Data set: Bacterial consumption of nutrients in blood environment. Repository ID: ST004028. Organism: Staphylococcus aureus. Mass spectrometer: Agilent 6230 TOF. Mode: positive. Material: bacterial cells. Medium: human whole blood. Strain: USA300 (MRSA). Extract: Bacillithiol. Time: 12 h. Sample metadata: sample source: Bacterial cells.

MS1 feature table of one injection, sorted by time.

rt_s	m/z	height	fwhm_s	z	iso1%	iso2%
700	341.152	8.6e3	7	-	-	-
700	378.202	8.6e3	75	-	-	-
701	160.088	3.2e4	6	2	19	-
701	722.301	1.3e4	10	1	37	-
701	143.005	9.8e3	27	-	-	-
702	178.126	5.0e4	35	-	-	-
702	200.046	4.6e4	11	-	-	-
702	393.078	1.5e4	10	-	-	-
702	215.130	1.4e4	50	-	-	-
702	377.100	1.3e4	9	-	-	-
702	241.079	1.1e4	10	-	-	-
702	231.995	1.1e4	11	-	-	-
702	355.287	1.1e4	8	-	-	-
702	273.170	1.1e4	33	-	-	-
702	210.117	1.1e4	38	-	-	-
702	268.036	9.8e3	11	-	-	-
702	222.125	8.1e3	8	-	-	-
703	405.115	2.2e4	67	-	-	-
703	99.095	2.1e4	11	-	-	-
703	219.092	1.6e4	6	-	-	-
704	369.226	1.7e4	12	-	-	-
704	217.109	1.4e4	13	-	-	-
705	262.184	1.8e4	19	-	-	-
705	209.014	9.8e3	9	-	-	-
705	399.249	9.4e3	46	-	-	-
706	266.165	2.0e4	22	-	-	-
706	384.161	1.4e4	45	-	-	-
707	78.092	2.8e4	84	-	-	-
707	350.327	1.2e4	7	-	-	-
708	177.067	3.0e4	11	-	-	-
708	181.108	2.5e4	71	-	-	-
708	292.203	1.3e4	7	-	-	-
708	245.055	1.0e4	6	-	-	-
708	371.254	9.0e3	6	-	-	-
708	261.032	8.6e3	8	-	-	-
709	177.065	3.6e4	8	-	-	-
709	193.039	3.4e4	10	-	-	-
709	265.181	1.5e4	6	-	-	-
709	473.344	1.3e4	15	2	52	-
709	131.058	1.2e4	18	-	-	-
